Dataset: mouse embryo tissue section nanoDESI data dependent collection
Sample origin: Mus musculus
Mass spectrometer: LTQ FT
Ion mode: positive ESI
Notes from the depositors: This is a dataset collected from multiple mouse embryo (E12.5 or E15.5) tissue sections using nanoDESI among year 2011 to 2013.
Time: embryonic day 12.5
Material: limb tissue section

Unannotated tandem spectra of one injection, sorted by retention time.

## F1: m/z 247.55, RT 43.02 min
85.0415 125
134.8520 443
163.1682 129
175.1265 171
179.0104 157
187.0109 289
188.1267 225
189.1428 164
201.0903 508
202.0588 158
203.0248 457
204.1533 172
210.9867 154
215.0909 891
216.1011 227
228.9511 999
230.0453 856
231.0664 340

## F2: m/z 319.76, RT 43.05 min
191.1425 63
203.1390 86
205.1516 76
207.1308 88
229.1513 61
251.0612 145
258.9592 134
261.1310 313
273.1777 211
274.0482 60
275.2072 138
276.1538 57
280.9831 69
283.1453 71
287.2380 999
288.1582 48
301.1221 602
302.0279 195

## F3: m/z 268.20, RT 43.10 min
162.9662 232
170.0996 62
179.1579 218
181.0488 880
182.0595 79
193.2089 66
195.1570 178
200.1072 65
209.0495 176
223.0164 999
224.0139 181
225.1772 102
235.1526 103
236.1590 60
237.1714 82
249.0666 177
250.0796 195
251.0302 111

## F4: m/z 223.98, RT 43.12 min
125.1067 74
136.9642 82
155.0416 291
163.1101 128
165.0275 191
176.9756 326
178.0536 88
179.0099 999
180.0108 59
181.0212 137
191.1354 585
193.1445 143
195.1876 72
196.0692 85
197.1412 107
205.0684 147
206.0496 427
207.0683 397

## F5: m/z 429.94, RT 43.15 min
311.3287 497
317.2344 250
339.2930 401
341.3239 282
369.2880 342
370.1531 237
371.3105 357
383.1036 999
384.0463 357
385.1199 236
387.3076 717
393.1523 228
394.3064 199
397.4539 322
399.2868 190
401.1776 167
411.1160 727
412.1317 499

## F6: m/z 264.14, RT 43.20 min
125.0583 163
135.1402 148
165.0478 234
166.9838 245
191.2024 172
203.0527 294
205.0462 392
217.1939 433
218.2489 143
219.1985 736
221.2294 214
231.1991 217
233.1142 144
235.2095 188
245.0347 999
246.0711 591
247.0650 333
248.1724 141

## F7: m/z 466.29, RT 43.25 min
308.7953 90
340.2648 83
351.3096 89
377.2327 143
381.3495 328
385.3202 136
390.3570 142
405.3028 178
407.2733 275
419.1448 201
420.1839 116
421.1568 160
429.1946 115
430.0544 96
433.4480 999
447.2630 677
448.1328 287
449.1719 124

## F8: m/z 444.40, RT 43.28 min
317.2025 68
329.1477 43
381.2744 45
383.3083 64
385.0811 79
387.1538 72
397.2064 83
399.2162 999
400.2276 465
401.3089 123
411.2837 102
413.3047 167
414.2978 106
415.4499 100
416.5041 39
425.2740 176
426.1708 76
427.1518 62

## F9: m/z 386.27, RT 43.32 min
171.0795 180
273.1306 315
287.1130 999
288.0956 191
295.0026 353
297.2477 185
317.1630 258
325.2446 251
326.1725 183
339.2256 391
341.2707 406
342.3084 231
345.2627 189
353.2188 258
355.2333 432
367.0688 693
368.2311 571
369.2380 283

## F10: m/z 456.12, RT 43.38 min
313.0501 98
315.1711 336
329.2529 319
357.1818 95
365.0520 115
383.1747 87
387.0396 112
395.1944 119
397.3021 97
409.0538 210
411.1262 93
419.0630 145
423.3763 999
424.3974 186
437.2082 371
438.2163 151
439.2945 105
440.1866 283

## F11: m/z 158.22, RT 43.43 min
58.0330 43
84.9651 53
89.1179 969
90.9599 39
97.0978 54
102.1319 164
110.1159 134
111.0928 583
112.0766 117
113.0869 151
121.0797 73
124.9205 999
126.0352 81
129.0496 195
130.0047 61
138.9689 942
140.0251 283
141.1045 276

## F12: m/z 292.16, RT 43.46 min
216.7660 274
219.0832 247
228.2309 230
231.0849 244
233.1586 507
235.1850 471
243.3005 279
245.0609 546
246.1142 261
247.0537 461
249.2204 230
255.1381 229
259.2206 855
260.2348 422
261.2662 245
273.2011 999
274.1370 359
275.1262 903

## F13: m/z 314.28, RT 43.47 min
180.9762 239
225.2367 150
227.0670 159
240.9130 168
253.1678 116
254.1610 103
255.0866 222
257.2209 146
267.1163 266
268.2015 386
269.0752 499
270.2063 243
271.1973 999
281.1288 411
282.2733 147
295.1495 476
296.1365 816
297.0557 300
